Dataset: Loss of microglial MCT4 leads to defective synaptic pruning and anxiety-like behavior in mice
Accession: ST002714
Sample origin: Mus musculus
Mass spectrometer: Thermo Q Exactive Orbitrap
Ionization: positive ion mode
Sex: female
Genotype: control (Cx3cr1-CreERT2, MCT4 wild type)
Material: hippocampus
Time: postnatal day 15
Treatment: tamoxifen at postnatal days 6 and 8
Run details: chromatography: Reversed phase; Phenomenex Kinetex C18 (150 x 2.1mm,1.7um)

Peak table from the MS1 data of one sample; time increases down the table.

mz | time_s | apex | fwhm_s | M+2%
290.045 | 50 | 1.2e5 | 3 | -
304.034 | 50 | 1.2e5 | 2 | -
106.023 | 50 | 1.2e5 | 4 | -
341.989 | 50 | 1.1e5 | 3 | -
254.045 | 50 | 1.1e5 | 3 | -
193.029 | 50 | 1.0e5 | 9 | -
205.029 | 50 | 1.0e5 | 3 | -
121.966 | 50 | 9.9e4 | 50 | -
181.006 | 50 | 9.5e4 | 3 | -
301.034 | 50 | 8.7e4 | 3 | -
168.014 | 50 | 8.2e4 | 10 | -
190.964 | 50 | 7.6e4 | 4 | -
220.507 | 50 | 7.6e4 | 4 | -
152.002 | 50 | 7.5e4 | 9 | -
487.027 | 50 | 7.0e4 | 1 | -
156.024 | 50 | 6.9e4 | 5 | -
152.521 | 50 | 5.4e4 | 3 | -
115.029 | 51 | 3.3e5 | 5 | -
216.018 | 51 | 2.3e5 | 4 | -
212.946 | 51 | 2.2e5 | 9 | -
153.041 | 51 | 2.2e5 | 2 | -
113.035 | 51 | 2.0e5 | 2 | -
188.023 | 51 | 1.5e5 | 4 | -
174.992 | 51 | 1.4e5 | 5 | -
202.029 | 51 | 1.3e5 | 4 | -
275.009 | 51 | 1.3e5 | 2 | -
248.149 | 51 | 1.2e5 | 2 | -
174.034 | 51 | 1.0e5 | 9 | -
263.160 | 51 | 1.0e5 | 3 | -
349.117 | 51 | 8.9e4 | 2 | -
231.990 | 51 | 8.6e4 | 9 | -
193.002 | 51 | 8.5e4 | 3 | -
103.521 | 51 | 7.8e4 | 3 | -
183.986 | 51 | 7.7e4 | 5 | -
242.001 | 51 | 7.5e4 | 9 | -
363.970 | 51 | 7.0e4 | 1 | -
164.991 | 51 | 6.7e4 | 4 | -
187.985 | 51 | 6.2e4 | 3 | -
229.032 | 51 | 6.1e4 | 7 | -
113.968 | 51 | 5.9e4 | 7 | -
202.987 | 51 | 5.4e4 | 2 | -
77.043 | 51 | 5.3e4 | 2 | -
70.029 | 51 | 5.2e4 | 2 | -
262.062 | 51 | 4.9e4 | 4 | -
268.104 | 51 | 1.8e5 | 2 | -
136.076 | 51 | 4.4e5 | 7 | -
110.024 | 51 | 5.6e4 | 4 | -
123.044 | 52 | 2.2e5 | 7 | -
147.044 | 52 | 1.0e5 | 6 | -
196.974 | 52 | 7.2e4 | 9 | -
331.915 | 52 | 1.3e5 | 10 | -
315.943 | 52 | 1.0e5 | 9 | -
113.960 | 52 | 7.4e4 | 8 | -
234.928 | 52 | 1.1e5 | 5 | -
110.024 | 52 | 7.3e4 | 8 | -
393.018 | 52 | 6.0e4 | 10 | -
342.904 | 52 | 5.4e4 | 2 | -
123.117 | 52 | 5.2e4 | 59 | -
264.961 | 52 | 5.1e4 | 4 | -
131.501 | 52 | 4.2e4 | 2 | -
264.990 | 52 | 3.5e4 | 3 | -
307.044 | 53 | 1.8e5 | 8 | -
113.000 | 53 | 3.9e4 | 7 | -
89.008 | 53 | 3.5e4 | 4 | -
214.518 | 53 | 6.2e4 | 4 | -
242.983 | 53 | 5.7e4 | 17 | -
224.949 | 53 | 4.8e4 | 3 | -
104.524 | 53 | 4.6e4 | 2 | -
199.169 | 53 | 4.3e4 | 3 | -
355.983 | 53 | 4.0e4 | 11 | -
211.941 | 54 | 2.9e5 | 54 | -
195.968 | 54 | 2.7e5 | 51 | -
190.988 | 54 | 1.4e5 | 14 | -
170.033 | 54 | 5.2e4 | 5 | -
70.065 | 54 | 5.1e4 | 10 | -
196.009 | 54 | 5.0e4 | 6 | -
199.133 | 54 | 4.2e4 | 7 | -
339.861 | 54 | 3.1e4 | 2 | -
154.059 | 54 | 2.1e5 | 9 | -
110.016 | 54 | 9.3e4 | 11 | -
154.984 | 54 | 9.0e4 | 5 | -
170.982 | 54 | 8.6e4 | 13 | -
220.891 | 54 | 8.4e4 | 27 | -
173.981 | 54 | 4.9e4 | 3 | -
111.055 | 54 | 4.2e4 | 10 | -
197.154 | 54 | 3.1e4 | 3 | -
90.008 | 54 | 1.4e5 | 2 | -
201.991 | 54 | 3.7e4 | 6 | -
87.092 | 54 | 3.6e4 | 3 | -
137.079 | 55 | 4.0e4 | 3 | -
106.050 | 55 | 3.1e4 | 2 | -
83.536 | 55 | 4.9e4 | 3 | -
136.048 | 55 | 1.5e5 | 11 | -
119.049 | 55 | 1.0e5 | 6 | -
282.006 | 55 | 4.6e4 | 3 | -
165.055 | 56 | 3.4e5 | 7 | -
115.964 | 56 | 1.5e5 | 8 | -
190.071 | 56 | 1.1e5 | 7 | -
110.016 | 56 | 9.8e4 | 8 | -
113.960 | 56 | 8.2e4 | 9 | -
